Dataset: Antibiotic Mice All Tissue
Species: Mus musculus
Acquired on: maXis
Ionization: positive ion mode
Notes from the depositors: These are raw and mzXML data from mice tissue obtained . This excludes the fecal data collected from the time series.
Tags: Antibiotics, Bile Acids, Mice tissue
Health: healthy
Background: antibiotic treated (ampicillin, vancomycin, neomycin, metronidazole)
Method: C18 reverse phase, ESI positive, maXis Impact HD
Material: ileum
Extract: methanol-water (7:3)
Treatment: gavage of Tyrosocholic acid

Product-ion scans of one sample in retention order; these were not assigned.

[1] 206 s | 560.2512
130.0663 176
132.0834 141
138.0579 103
157.1011 109
159.0937 999
175.1197 498
186.1283 186
187.0863 155
199.0906 171
203.0994 144
212.1035 121
216.1122 418
245.1135 136
329.1638 132

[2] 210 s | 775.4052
168.0719 79
175.1234 999
176.1225 152
240.1343 78
274.1771 60
342.1398 80
413.1811 109
431.1884 136
432.1800 95
513.1036 64
599.2733 68
772.3111 68
772.4348 65
773.3269 109

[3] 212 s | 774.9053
138.0566 45
175.1203 999
176.1235 44
204.0857 50
208.0562 43
214.1315 43
332.1674 51
360.1408 47
413.1661 79
431.1875 114
600.2794 46
670.3267 61
771.4286 58
773.3210 43

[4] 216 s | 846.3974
156.0791 96
175.1189 999
176.1212 114
204.0884 168
229.1574 93
245.0750 102
344.1836 112
400.2167 100
428.2120 82
587.2349 135
658.2627 120
659.2805 120
771.3600 142
846.4006 105

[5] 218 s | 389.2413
84.0437 125
86.0993 259
102.0557 189
110.0703 122
124.0417 125
129.0696 148
130.0934 200
141.0695 163
143.1199 999
147.1135 132
195.0796 139
197.1263 172
201.0881 140
212.1045 145

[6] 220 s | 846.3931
175.1194 999
176.1334 81
188.0693 151
204.0855 262
216.0994 90
228.1361 101
229.1523 307
243.1366 77
245.0814 116
315.1298 86
318.1788 116
503.2508 100
658.2888 90
771.3644 103

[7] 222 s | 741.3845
175.1202 464
188.0703 278
205.1007 198
211.1460 326
215.1411 197
230.1151 379
231.0964 294
325.1890 922
326.1859 196
396.2293 227
440.2551 999
441.2544 230
626.3205 659
741.3788 241

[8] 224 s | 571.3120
126.0236 160
147.1172 138
175.1196 225
183.1137 136
186.0933 200
188.0735 149
215.1396 529
335.2379 238
428.2862 223
446.2882 204
525.3102 130
553.3004 507
554.3038 221
571.3076 999

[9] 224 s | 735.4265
146.0616 36
175.1210 98
187.1131 33
188.0723 526
189.0757 50
203.1498 65
204.1355 999
205.0989 511
205.1382 118
206.1026 46
218.1509 200
335.2406 40
460.2573 53
478.2673 60

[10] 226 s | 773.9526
126.0253 32
261.1542 46
262.1436 21
337.2543 35
355.2654 22
462.2707 204
463.2739 80
480.2810 999
481.2844 288
482.2845 92
498.2917 204
499.2959 65
516.3028 130
517.3054 37

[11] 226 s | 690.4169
116.0721 96
126.0228 115
147.1165 67
175.1200 999
176.1219 59
188.0762 56
275.1755 78
346.2127 60
347.2114 55
348.1908 159
349.1807 171
355.2645 52
462.2862 93
480.2806 119

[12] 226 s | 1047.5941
204.1352 171
205.0974 579
460.2602 191
462.2753 230
463.2670 133
478.2697 293
480.2828 999
481.2803 230
496.2760 581
497.2794 193
498.2913 273
514.2910 435
530.2862 121
532.2983 207

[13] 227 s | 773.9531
126.0245 35
261.1563 92
262.1547 24
337.2562 25
355.2676 30
462.2704 213
463.2761 67
480.2816 999
481.2856 303
482.2828 79
498.2934 220
499.2957 62
516.3036 83
517.3085 26

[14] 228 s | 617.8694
126.0234 51
129.1013 24
177.0551 33
187.1112 29
204.1347 999
205.1386 76
337.2504 30
338.2624 27
355.2628 46
462.2735 127
463.2780 41
480.2809 278
481.2858 102
498.2931 30

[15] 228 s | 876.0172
188.0747 80
204.1357 999
205.0978 357
205.1404 154
361.2104 103
362.2033 113
363.1877 173
462.2717 126
480.2823 685
481.2829 267
498.2927 282
516.2981 99
719.4329 273
720.4297 173

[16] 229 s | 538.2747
148.0049 41
484.2438 89
485.2457 37
486.2384 28
502.2522 107
503.2527 53
504.2527 44
508.2553 25
520.2636 999
521.2650 412
522.2640 230
523.2615 43
529.7723 29
538.2758 352

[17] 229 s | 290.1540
91.0554 133
105.0703 218
119.0854 150
131.0867 229
133.1027 199
147.1170 153
147.9929 186
159.1154 186
166.0016 147
184.0131 999
186.0100 261
253.1965 157
266.0578 172
272.0925 198

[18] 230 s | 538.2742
126.0205 6
484.2469 7
502.2510 13
520.2642 282
521.2654 121
522.2645 67
523.2635 12
530.2675 6
538.2739 999

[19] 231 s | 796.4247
480.2861 650
520.2600 190
538.2711 838
538.7750 917
539.2754 797
539.7700 249
742.4014 197
742.8866 222
751.4037 202
751.8953 268
778.9108 224
787.4214 305
788.4017 241
796.4200 999

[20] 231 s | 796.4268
480.2813 550
481.2861 234
520.2607 214
538.2809 693
538.7777 536
539.2748 599
539.7711 304
742.3947 280
742.8853 228
777.9169 194
786.9255 206
787.9191 242
788.4244 176
796.4258 999

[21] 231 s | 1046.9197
462.2734 180
463.2740 60
480.2833 999
481.2838 358
482.2847 116
498.2945 253
499.2972 114
516.3038 168
517.3085 63
518.3057 37
1031.6045 104
1032.6168 54
1033.6077 43
1044.0836 40

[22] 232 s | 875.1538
462.2748 216
463.2791 63
480.2837 999
481.2881 352
482.2788 148
498.2923 227
499.2964 59
500.2843 56
516.3088 62
795.9326 79
796.4279 87
796.9288 122
797.4338 97
797.9314 67

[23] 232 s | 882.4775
126.0234 60
218.1506 35
337.2523 47
462.2776 341
463.2737 61
464.2719 39
480.2823 999
481.2876 360
482.2838 95
498.2959 249
499.3070 76
516.3044 86
796.9249 50
805.4132 34

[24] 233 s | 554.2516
337.2543 34
500.2173 68
501.2235 35
502.2542 41
518.2294 216
519.2426 71
520.2667 130
521.2669 65
536.2395 563
537.2461 215
538.2539 78
538.7716 47
539.2766 40
554.2536 999

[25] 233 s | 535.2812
126.0234 191
161.1356 42
337.2556 115
355.2658 93
462.2692 116
463.2737 37
480.2876 133
481.2825 75
500.2149 57
502.2557 36
518.2292 228
519.2286 66
520.2628 999
521.2669 128

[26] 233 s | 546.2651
126.0232 999
337.2545 344
355.2631 523
462.2715 836
463.2763 282
480.2885 542
481.2804 254
484.2448 428
502.2522 618
520.2601 993
521.2659 267
538.2725 345
539.2776 305
546.2632 999

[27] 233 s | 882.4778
126.0226 56
218.1508 102
337.2530 69
462.2755 252
463.2718 93
480.2834 999
481.2885 320
482.2773 115
483.2843 60
498.2939 222
499.2982 96
516.3040 89
804.4210 42
804.9128 51

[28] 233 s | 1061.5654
462.2691 274
463.2695 74
464.2814 60
480.2814 999
481.2815 336
482.2785 105
483.2931 62
498.2921 285
499.2979 118
516.3022 173
804.4258 179
804.9338 80
805.4230 64
1061.5592 98

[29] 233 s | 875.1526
337.2587 85
357.2519 90
359.2345 123
360.2234 106
462.2686 217
463.2669 104
480.2823 999
481.2841 245
482.2965 113
498.2894 132
499.2821 64
516.3152 72
796.4288 86
796.9394 61

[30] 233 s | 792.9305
126.0255 58
274.1886 78
276.1677 187
277.1607 33
337.2528 48
355.2631 41
462.2734 213
463.2732 80
480.2836 999
481.2853 395
482.2838 81
498.2924 128
499.3007 42
742.3878 31

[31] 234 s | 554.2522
126.0230 80
355.2698 39
462.2780 28
500.2176 76
518.2317 217
519.2311 49
520.2380 32
520.2767 25
536.2402 646
537.1891 24
537.2434 223
538.2469 53
539.2479 26
554.2507 999

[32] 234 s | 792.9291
126.0253 63
276.1378 53
276.1659 85
355.2676 37
462.2714 288
463.2739 89
480.2227 39
480.2835 999
481.2891 246
482.2888 56
483.2880 36
498.2958 134
499.2917 29
500.2156 26

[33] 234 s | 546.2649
126.0232 999
161.1333 160
310.1772 138
337.2540 207
355.2649 575
462.2716 494
463.2684 146
480.2856 440
502.2499 464
520.2621 697
521.2700 191
522.2664 138
538.2734 204
546.2620 349

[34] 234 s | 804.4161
157.0973 64
171.1123 77
286.1763 53
288.1953 999
289.1970 195
317.2252 56
337.2597 52
462.2794 114
480.2834 232
481.2829 81
518.2217 64
520.2500 49
785.8780 60
795.3995 51

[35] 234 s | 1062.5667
462.2743 185
463.2814 96
480.2845 999
481.2888 367
482.2850 143
483.2944 80
498.2899 258
516.3123 107
517.2990 78
559.3259 86
803.9129 168
804.4315 149
1031.5950 138
1062.5630 207

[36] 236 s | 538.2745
126.0223 104
148.0054 216
484.2423 107
485.2387 52
486.2379 55
502.2495 103
503.2560 61
518.2232 109
519.2240 45
520.2625 999
521.2631 446
522.2592 210
536.2437 125
538.2745 362

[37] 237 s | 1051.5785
462.2642 112
480.2838 999
481.2845 367
482.2762 125
498.2873 213
499.2961 90
516.3010 212
517.3011 137
538.2930 98
999.5342 81
1000.5357 83
1031.6049 195
1032.5959 112
1034.5995 82

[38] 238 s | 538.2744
126.0243 58
148.0054 190
337.2484 69
484.2376 85
485.2439 94
502.2541 140
503.2649 44
518.2314 133
519.2342 84
520.2604 999
521.2629 439
522.2621 376
536.2403 147
538.2725 452

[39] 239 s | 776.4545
126.0241 44
260.1994 26
337.2556 29
355.2679 23
462.2707 206
463.2726 72
464.2757 22
480.2817 999
481.2856 294
482.2829 100
498.2932 225
499.2951 75
516.3054 79
517.3053 33

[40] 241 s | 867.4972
126.0261 37
319.2520 27
347.2392 28
352.2032 40
355.2673 30
462.2718 163
463.2748 77
480.2805 999
481.2893 204
482.2855 63
498.2898 156
499.2895 87
500.2779 38
516.2957 53

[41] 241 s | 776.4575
126.0226 36
260.1975 35
337.2567 32
355.2652 33
462.2710 215
463.2754 68
480.2817 999
481.2857 347
482.2838 115
496.2763 28
498.2934 244
499.2947 75
516.3035 89
517.3098 30

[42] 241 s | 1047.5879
462.2716 132
480.2832 999
481.2838 358
482.2831 91
498.2917 222
499.3013 93
514.2891 115
516.3007 189
517.2988 70
518.2936 62
532.3013 203
1031.5935 122
1032.5992 77
1033.5990 72

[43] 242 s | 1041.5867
462.2668 149
480.2824 999
481.2865 337
482.2870 94
496.2750 103
498.2937 323
499.2952 133
514.2818 74
516.2997 183
517.3048 77
532.3032 107
538.2883 108
1031.5968 182
1032.6177 97

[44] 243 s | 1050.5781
462.2650 172
478.2620 100
480.2814 999
481.2851 316
482.2942 124
496.2751 181
498.2924 351
514.2903 188
516.3008 242
532.2996 659
533.2960 233
534.3024 112
538.2790 122
1031.6190 112

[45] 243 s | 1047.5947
126.0237 70
462.2668 190
478.2641 203
480.2819 999
481.2853 333
482.2853 114
496.2781 178
498.2933 181
499.2964 64
514.2794 119
531.3047 96
532.3006 233
533.2953 76
1031.6014 79

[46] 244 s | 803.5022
126.0252 103
288.1569 50
288.2043 999
289.2047 59
290.2021 52
337.2485 58
355.2644 56
450.2783 48
462.2756 171
464.2698 46
479.2664 52
480.2780 288
481.2870 137
578.3053 47

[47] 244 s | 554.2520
84.0845 80
86.0978 84
109.1027 77
126.0225 307
159.1183 92
213.1248 140
213.1653 98
355.2659 120
500.2185 207
518.2347 187
536.2429 572
537.2463 136
552.2383 198
554.2525 999

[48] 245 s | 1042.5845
480.2821 999
481.2868 252
496.2746 369
498.2918 320
499.2959 183
514.2878 216
516.3019 281
531.3090 114
532.3030 697
533.3164 116
534.3052 131
1031.5979 400
1032.6095 150
1033.6254 188

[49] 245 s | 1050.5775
480.2419 123
480.2829 885
481.2873 208
496.2691 469
498.2898 382
514.2939 334
516.3149 124
531.3159 127
532.2966 999
533.2972 526
538.2808 197
1031.6182 148
1032.6082 216
1033.6238 128

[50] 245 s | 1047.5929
462.2671 380
478.2701 420
480.2821 999
481.2828 353
496.2739 431
497.2807 148
498.2879 210
514.2897 310
516.2968 124
531.3147 116
532.2974 551
533.3022 187
534.2930 178
538.2845 101

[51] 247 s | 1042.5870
478.2705 152
480.2829 751
481.2928 291
496.2754 570
498.2909 279
499.2981 130
514.2897 210
516.3012 246
528.2601 135
531.3179 154
532.2985 999
533.3026 193
1031.5962 182
1032.6111 162

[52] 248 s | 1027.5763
462.2740 107
478.2715 47
480.2825 365
481.2889 76
496.2776 999
497.2823 273
498.2914 277
514.2884 289
515.2917 74
516.3055 149
517.3011 45
532.3012 54
1011.5682 95
1012.5843 59

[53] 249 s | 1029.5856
460.2594 55
462.2715 158
463.2770 53
478.2686 194
479.2723 65
480.2823 318
481.2883 85
496.2788 999
497.2827 300
498.2895 215
499.2946 53
514.2903 145
515.2940 31
516.3047 45

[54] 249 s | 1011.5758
460.2591 97
462.2766 261
464.2878 137
465.2932 54
478.2703 273
479.2779 82
480.2858 412
481.2893 122
496.2802 999
497.2837 298
498.2950 763
499.2989 224
500.2979 67
514.2927 119

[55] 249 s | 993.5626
126.0247 51
460.2573 101
462.2735 158
464.2900 139
465.2916 49
476.2748 52
478.2686 286
479.2730 78
480.2811 224
481.2777 72
496.2805 999
497.2828 308
498.2931 703
499.2986 197

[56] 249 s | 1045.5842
460.2607 189
462.2752 158
464.2876 221
478.2688 802
479.2716 257
480.2849 221
496.2769 999
497.2810 374
498.2956 425
499.2973 196
514.2896 684
515.2972 210
532.2980 445
536.3049 256

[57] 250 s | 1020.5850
462.2730 279
464.2885 460
480.2829 572
481.2862 433
482.2960 242
496.2773 828
497.2817 298
498.2907 999
499.2961 676
500.2988 275
514.2857 244
516.3049 859
517.3088 540
1016.6036 254

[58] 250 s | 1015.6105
337.2552 76
462.2737 999
463.2785 314
464.2865 242
465.2914 75
478.2682 103
480.2852 849
481.2882 251
482.2928 88
496.2812 177
498.2959 796
499.2992 231
516.3064 380
517.3110 92

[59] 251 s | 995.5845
454.2394 82
462.2742 671
463.2722 202
464.2918 999
465.2913 224
478.2655 125
479.2717 85
480.2847 380
481.2875 144
482.2997 137
496.2783 166
498.2981 495
499.2991 94
516.3133 151

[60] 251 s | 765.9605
337.2582 107
462.2740 999
463.2760 300
464.2826 201
465.2930 54
480.2844 663
481.2890 175
482.2987 45
496.2824 57
498.2953 606
499.2990 205
500.2986 71
516.3061 349
517.3094 92

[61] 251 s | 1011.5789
337.2578 92
462.2744 999
463.2796 155
464.2871 136
478.2658 59
480.2845 706
481.2858 118
482.2917 47
496.2816 107
497.2836 44
498.2955 657
499.2963 111
516.3062 317
517.3079 81

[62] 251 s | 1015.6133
337.2579 89
462.2753 999
463.2791 298
464.2850 118
480.2859 702
481.2912 242
482.2893 64
496.2835 26
498.2958 618
499.3001 180
500.3035 58
516.3077 290
517.3092 83
1015.6173 26

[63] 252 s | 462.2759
126.0242 999
145.1036 416
159.1182 505
183.1215 421
208.0687 754
209.1356 524
213.1677 502
215.1847 426
227.1437 528
227.1809 681
262.1141 410
319.2504 492
337.2560 759
462.2756 470

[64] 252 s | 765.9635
337.2586 153
462.2119 49
462.2755 999
463.2785 283
464.2862 167
480.2875 611
481.2908 185
482.2926 108
498.2983 638
499.3024 160
500.2957 69
504.2768 47
516.3111 269
517.3110 117

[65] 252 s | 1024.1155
462.2753 431
463.2824 85
480.2839 551
481.2891 192
498.2969 999
499.3140 283
500.3006 145
504.2861 89
505.3129 83
516.3062 995
517.3176 346
1015.6099 432
1016.6092 177
1017.6235 165

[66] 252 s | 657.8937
275.2149 278
276.2061 68
284.1767 999
285.1776 188
288.2084 529
289.2122 77
292.2084 225
337.2589 203
462.2741 944
463.2804 283
464.2841 64
480.2848 454
498.3016 139
499.2860 66

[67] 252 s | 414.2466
126.0229 129
130.0861 91
159.1198 88
172.0738 88
175.1262 194
181.1181 113
208.0610 85
210.1380 92
227.1816 133
295.1595 164
295.2513 123
312.1837 999
313.1860 169
337.2545 284

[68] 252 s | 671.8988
185.1322 69
303.2138 108
304.2259 73
312.1831 999
313.1886 128
317.2238 82
337.2594 179
462.2755 615
463.2774 235
464.2801 142
480.2865 388
481.2989 82
498.3024 109
516.3124 64

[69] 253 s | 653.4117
147.1153 27
275.2122 999
276.2172 220
319.2461 44
337.2550 191
338.2547 77
462.2745 871
463.2806 212
464.2763 64
480.2857 256
481.2927 61
482.2914 42
498.2949 90
499.3011 39

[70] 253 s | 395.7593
84.0839 205
126.0277 179
129.1033 271
147.1174 478
208.0650 225
209.1354 140
213.1689 157
227.1479 149
227.1830 183
258.1870 194
275.2120 999
276.2144 165
319.2462 154
337.2578 313

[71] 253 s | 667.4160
171.1158 68
302.2105 109
303.1554 44
303.2165 999
304.2174 114
337.2549 93
462.2745 588
463.2823 154
464.2776 86
480.2849 217
481.2854 66
482.2842 37
498.2969 98
499.3016 39

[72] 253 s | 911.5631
275.2100 180
399.2729 122
462.2745 879
463.2799 236
480.2855 897
481.2944 258
498.3008 999
499.3008 292
516.3069 536
653.4160 177
790.4515 185
790.5117 855
791.5249 299
792.5016 176

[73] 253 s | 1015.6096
337.2511 52
462.2101 50
462.2723 999
463.2751 279
464.2796 65
480.2827 542
481.2880 203
482.2807 72
498.2974 651
499.3004 152
500.2920 60
503.3109 50
516.3037 313
517.3187 98

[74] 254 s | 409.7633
126.0238 84
159.1200 62
175.1229 342
200.1523 54
201.1598 51
208.0700 151
223.1505 53
227.1467 127
227.1809 75
286.1891 102
303.2185 999
304.2189 219
319.2469 96
337.2539 285

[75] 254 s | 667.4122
171.1144 40
302.2117 54
303.2172 999
304.2205 166
319.2428 31
337.2555 150
338.2527 33
462.2737 600
463.2763 186
464.2807 72
480.2831 172
481.2813 61
482.2741 28
498.2914 72

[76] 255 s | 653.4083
275.2100 730
276.2058 80
319.2451 71
337.2538 94
395.6843 74
396.6839 67
462.2213 174
462.2744 999
463.2798 259
464.2815 122
480.2841 592
498.2955 178
499.3035 93
500.2946 103

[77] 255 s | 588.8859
112.1158 31
126.0243 49
129.1053 31
146.1666 999
147.1725 135
337.2579 135
338.2598 42
352.1595 26
462.2728 625
463.2737 185
464.2723 128
480.2783 185
481.2764 32
498.2916 55

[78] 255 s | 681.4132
166.1172 75
331.2249 450
332.2338 192
333.2004 79
333.2338 76
337.2580 217
338.2549 144
462.2734 999
463.2756 430
464.2704 206
480.2858 339
482.2744 84
498.2955 219
499.2955 95

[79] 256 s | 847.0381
146.1678 561
147.1687 112
337.2509 102
462.2719 767
463.2690 190
480.2821 535
481.2912 181
498.2937 584
499.2968 172
516.3038 333
517.3114 127
661.4645 999
662.4669 374
663.4526 105

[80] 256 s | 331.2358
112.1162 186
126.0238 377
129.1356 177
133.1019 99
146.1673 999
147.1621 140
159.1160 151
199.1519 197
208.0640 208
209.1344 178
213.1635 211
227.1486 98
229.1648 140
241.1929 108

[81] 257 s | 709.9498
337.2527 240
382.2484 102
383.2325 92
387.2965 250
388.2927 671
389.2917 193
393.2552 224
462.2726 999
463.2102 116
463.2821 252
464.2761 159
480.2851 438
498.2919 174
499.2815 135

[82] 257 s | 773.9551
337.2553 113
338.2578 30
462.2717 999
463.2751 320
464.2757 87
480.2833 718
481.2848 223
482.2824 54
498.2937 626
499.2988 184
500.2962 57
516.3043 347
517.3077 107
518.3021 35

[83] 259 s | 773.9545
337.2544 82
462.2708 999
463.2751 265
464.2751 78
465.2737 21
480.2814 715
481.2844 196
482.2842 56
498.2921 691
499.2971 218
500.2934 58
516.3035 361
517.3078 105
518.3060 41

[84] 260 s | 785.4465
337.2579 157
462.2690 999
463.2730 302
464.2731 118
480.2777 654
481.2867 101
482.2865 141
498.3016 688
499.2935 102
516.3120 164
517.3120 216
538.2892 679
539.2795 223
540.2939 101

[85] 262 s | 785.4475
337.2507 123
462.2215 113
462.2718 999
463.2734 239
480.2855 417
481.2866 117
482.2837 64
498.2877 453
499.2943 82
516.3093 214
517.3062 101
538.2794 476
539.2822 253
714.4279 85

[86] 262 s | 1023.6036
337.2485 134
462.2696 507
463.2729 176
480.2849 690
481.2858 198
498.2895 909
499.2928 196
500.2968 162
516.3030 999
517.3087 320
518.3206 137
1013.5922 268
1014.5650 185
1014.6062 167

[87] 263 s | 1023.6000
462.2700 611
480.2835 733
481.2912 292
498.2918 999
499.2971 277
500.2896 95
511.2415 107
516.3043 773
517.3106 261
1013.4987 119
1013.5955 189
1014.5610 171
1015.6037 203
1016.6129 97

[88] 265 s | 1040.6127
462.2627 339
480.2789 687
481.2841 193
482.2847 145
498.2893 899
499.2832 256
500.2911 140
516.2971 718
517.2986 237
533.3282 232
538.2845 276
1031.5968 999
1032.6011 786
1033.6052 260

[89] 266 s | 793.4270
337.2545 102
338.2593 59
462.2692 999
463.2752 303
464.2773 64
480.2774 505
481.2803 100
482.2795 75
498.2910 372
499.3043 164
516.2968 108
538.2878 151
559.3568 60
789.3486 62

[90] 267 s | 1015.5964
319.2459 43
337.2492 90
462.2682 999
463.2740 371
464.2651 68
465.2941 57
480.2816 677
481.2836 238
482.2828 75
498.2361 126
498.2888 555
499.2959 167
516.3064 268
517.2995 114

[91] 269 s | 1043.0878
462.2677 393
463.2667 232
480.2755 559
498.2904 895
499.2996 372
516.3008 999
517.3035 271
533.3258 202
538.2823 338
539.2885 113
1031.6014 897
1032.5964 590
1033.5962 344
1034.5950 144
